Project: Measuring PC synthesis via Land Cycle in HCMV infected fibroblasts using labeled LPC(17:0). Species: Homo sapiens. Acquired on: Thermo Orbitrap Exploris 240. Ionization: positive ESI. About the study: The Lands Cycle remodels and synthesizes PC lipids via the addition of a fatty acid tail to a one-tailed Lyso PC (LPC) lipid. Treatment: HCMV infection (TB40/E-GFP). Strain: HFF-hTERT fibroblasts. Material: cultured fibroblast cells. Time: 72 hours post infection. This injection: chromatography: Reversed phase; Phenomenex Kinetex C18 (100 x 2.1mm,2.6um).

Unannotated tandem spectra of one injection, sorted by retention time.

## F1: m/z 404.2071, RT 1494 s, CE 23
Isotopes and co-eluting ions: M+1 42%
<226.375, 999>
<103.612, 984>
<51.881, 934>
<377.756, 903>
<151.483, 896>
<199.917, 877>
<105.677, 864>
<151.104, 843>
<68.855, 822>
<55.698, 805>
<59.609, 756>

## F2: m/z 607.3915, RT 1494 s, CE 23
<202.090, 999>
<228.968, 841>
<387.008, 577>
<344.034, 567>
<308.220, 542>

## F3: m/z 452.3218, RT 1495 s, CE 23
<202.090, 999>
<329.844, 854>
<365.993, 666>
<234.803, 628>
<125.954, 622>
<88.883, 575>
<89.073, 556>
<96.947, 555>
<273.047, 552>

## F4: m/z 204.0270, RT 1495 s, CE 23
<204.027, 999>
<63.095, 117>

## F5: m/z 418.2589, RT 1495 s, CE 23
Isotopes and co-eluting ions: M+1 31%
<202.090, 999>
<405.146, 803>
<233.865, 675>
<364.210, 618>
<109.951, 552>

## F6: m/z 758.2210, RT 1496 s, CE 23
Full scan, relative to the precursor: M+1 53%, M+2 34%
<299.061, 999>
<503.108, 648>
<429.088, 606>
<359.028, 423>
<281.051, 394>
<415.036, 392>
<355.070, 389>
<239.095, 225>
<149.045, 149>
<221.085, 147>
<341.018, 112>
<225.043, 111>
<202.090, 92>
<228.967, 83>
<295.103, 79>
<80.948, 78>
<369.121, 77>
<167.055, 67>
<357.267, 67>
<262.816, 58>
<758.216, 58>
<437.226, 55>
<559.676, 52>

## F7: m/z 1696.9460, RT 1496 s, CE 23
<522.419, 999>
<150.783, 991>
<1012.755, 933>
<219.858, 901>
<181.665, 890>
<651.260, 870>
<644.064, 865>
<296.224, 846>
<150.684, 821>
<159.394, 801>

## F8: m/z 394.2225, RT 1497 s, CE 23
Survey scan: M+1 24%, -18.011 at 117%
<234.114, 999>
<220.000, 972>
<280.068, 972>
<256.223, 965>
<74.051, 946>
<310.304, 862>

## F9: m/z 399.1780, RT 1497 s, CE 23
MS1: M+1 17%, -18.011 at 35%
<399.178, 999>
<337.014, 27>
<125.843, 27>
<289.355, 26>
<221.773, 25>
<270.820, 24>
<201.093, 24>
<217.217, 23>

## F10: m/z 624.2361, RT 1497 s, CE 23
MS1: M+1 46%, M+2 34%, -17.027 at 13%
<228.971, 999>
<202.090, 364>
<76.194, 270>
<111.564, 255>
<150.469, 244>
<305.819, 239>
<179.774, 232>
<197.452, 221>
<76.211, 218>
<78.768, 215>
<108.168, 213>
<103.640, 213>
<146.649, 203>
<77.643, 191>

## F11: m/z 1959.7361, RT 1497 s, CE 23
<1027.684, 999>
<405.648, 918>
<228.971, 903>
<1420.458, 837>
<550.690, 797>
<1039.662, 781>
<261.783, 780>
<296.347, 776>
<343.150, 753>
<517.686, 747>
<162.955, 723>
<360.493, 717>

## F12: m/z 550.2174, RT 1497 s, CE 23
<150.867, 999>
<110.914, 820>
<81.896, 817>
<201.029, 807>
<92.992, 760>
<137.957, 753>
<85.091, 742>
<69.064, 734>
<75.065, 715>
<298.890, 715>

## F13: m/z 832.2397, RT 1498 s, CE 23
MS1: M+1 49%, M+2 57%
<355.070, 999>
<299.062, 248>
<281.051, 148>
<239.095, 141>
<429.089, 139>
<503.108, 115>
<690.943, 94>
<306.789, 83>
<145.891, 80>
<103.070, 75>

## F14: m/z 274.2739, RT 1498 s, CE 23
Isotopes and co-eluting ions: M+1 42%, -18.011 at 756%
<274.274, 999>
<124.327, 62>
<160.584, 61>
<110.756, 54>
<64.435, 54>
<83.570, 52>
<103.126, 52>
<62.490, 51>
<134.492, 50>

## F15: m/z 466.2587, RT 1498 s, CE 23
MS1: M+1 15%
<436.739, 999>
<191.168, 969>
<95.910, 941>
<249.139, 916>
<310.787, 903>
<121.885, 869>

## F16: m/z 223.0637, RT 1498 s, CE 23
<223.063, 999>
<207.032, 211>
<89.055, 169>
<125.027, 143>
<111.020, 143>

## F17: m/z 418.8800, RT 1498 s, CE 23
<228.966, 999>
<336.144, 289>
<356.972, 250>
<160.155, 224>
<380.383, 207>

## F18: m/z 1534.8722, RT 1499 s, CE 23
<202.637, 999>
<232.923, 945>

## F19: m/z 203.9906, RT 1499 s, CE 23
<203.991, 999>
<103.903, 164>
<58.002, 143>
<95.992, 137>
<102.125, 134>
<136.166, 129>

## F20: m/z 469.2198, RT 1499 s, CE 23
<469.220, 999>
<228.974, 743>
<228.958, 688>
<328.672, 310>
<421.793, 290>
<467.145, 289>
<151.073, 277>
<125.920, 253>

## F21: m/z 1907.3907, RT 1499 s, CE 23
<1202.463, 999>
<262.312, 947>
<1132.793, 935>
<1628.741, 930>
<593.038, 918>
<666.940, 892>
<1114.057, 878>
<1775.228, 851>
<1832.773, 828>
<197.073, 822>
<1843.611, 822>
<209.712, 808>
<1774.829, 798>
<212.000, 789>
<867.604, 768>
<179.890, 754>
<217.028, 740>
<332.761, 721>

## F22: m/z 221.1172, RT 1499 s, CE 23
<221.117, 999>
<90.977, 215>
<202.090, 81>
<193.122, 43>
<88.979, 39>
<89.044, 36>
<145.118, 34>
<64.946, 34>

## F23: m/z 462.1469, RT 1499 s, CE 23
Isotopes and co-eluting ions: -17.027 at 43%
<143.964, 999>
<414.839, 954>
<80.080, 871>
<215.768, 858>

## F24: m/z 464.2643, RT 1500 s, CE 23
<228.968, 999>
<202.090, 751>
<88.978, 579>
<182.133, 479>
<110.110, 471>
<215.880, 441>
<349.096, 431>
<84.067, 388>
<274.745, 353>

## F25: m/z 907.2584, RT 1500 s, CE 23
<144.698, 999>
<186.324, 977>
<184.065, 890>
<396.320, 855>
<647.449, 807>
<158.758, 710>

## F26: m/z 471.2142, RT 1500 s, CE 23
<471.214, 999>
<228.965, 315>
<202.090, 312>
<70.075, 204>
<397.948, 202>
<278.002, 199>

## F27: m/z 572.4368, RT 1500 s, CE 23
<89.060, 999>
<386.385, 805>
<274.158, 768>
<63.917, 743>
<228.962, 730>
<377.972, 720>
<79.886, 653>

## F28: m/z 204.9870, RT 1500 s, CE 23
<204.987, 999>
<88.979, 195>
<176.895, 128>
<116.991, 107>
<124.993, 103>

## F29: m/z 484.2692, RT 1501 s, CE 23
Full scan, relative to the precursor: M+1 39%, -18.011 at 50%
<484.275, 999>
<373.405, 353>
<264.788, 327>
<180.810, 321>
<429.066, 286>
<215.889, 283>
<81.931, 276>

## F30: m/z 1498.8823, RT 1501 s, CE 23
<202.078, 999>
<193.786, 200>
<151.891, 181>
<1351.274, 178>
<475.006, 177>
<459.848, 163>
<260.943, 151>
<220.140, 151>

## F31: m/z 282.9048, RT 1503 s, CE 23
<202.078, 999>
<228.967, 260>
<72.001, 214>
<104.988, 188>
<203.084, 170>

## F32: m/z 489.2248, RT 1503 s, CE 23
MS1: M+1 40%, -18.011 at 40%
<489.225, 999>
<202.078, 270>
<228.967, 82>
<105.030, 55>
<283.063, 54>
<128.956, 51>
<224.740, 51>
<289.019, 50>
<325.877, 50>
<409.071, 49>

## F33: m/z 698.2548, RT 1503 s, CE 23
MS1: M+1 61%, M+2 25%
<202.078, 999>
<88.978, 199>
<232.091, 189>
<534.059, 179>
<330.762, 178>
<369.123, 178>
<173.075, 175>
<121.853, 167>
<337.754, 164>
<298.882, 145>

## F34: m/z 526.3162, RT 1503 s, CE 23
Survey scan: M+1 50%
<202.078, 999>
<351.897, 160>
<309.789, 155>
<62.987, 150>
<95.043, 147>
<158.999, 137>

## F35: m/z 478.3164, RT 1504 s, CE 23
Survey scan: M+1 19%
<202.078, 999>
<203.085, 279>
<271.914, 218>
<92.961, 203>
<94.986, 196>
<349.101, 192>
<200.892, 189>
<321.061, 178>

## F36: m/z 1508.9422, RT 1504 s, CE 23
<202.078, 999>
<614.499, 217>
<441.353, 214>
<1462.919, 206>
<172.219, 189>
<307.533, 180>
<402.069, 177>
<391.441, 174>
<287.732, 166>
<306.806, 161>

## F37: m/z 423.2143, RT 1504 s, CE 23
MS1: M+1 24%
<423.214, 999>
<115.112, 67>
<256.199, 67>
<389.477, 65>
<344.910, 63>
<363.790, 57>
<216.207, 55>
<74.946, 52>

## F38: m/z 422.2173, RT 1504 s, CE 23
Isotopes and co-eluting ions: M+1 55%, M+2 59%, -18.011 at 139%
<88.978, 999>
<165.844, 929>
<208.007, 810>
<294.737, 799>
<59.043, 780>
<93.940, 720>
<56.932, 666>

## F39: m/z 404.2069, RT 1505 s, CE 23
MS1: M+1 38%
<202.090, 999>
<150.197, 558>
<181.015, 534>
<338.401, 522>
<61.932, 453>

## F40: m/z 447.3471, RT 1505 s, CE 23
<429.144, 999>
<228.969, 883>
<309.769, 857>
<155.893, 842>
<305.257, 826>
<273.953, 824>
<109.022, 815>
<73.966, 734>
<149.027, 704>
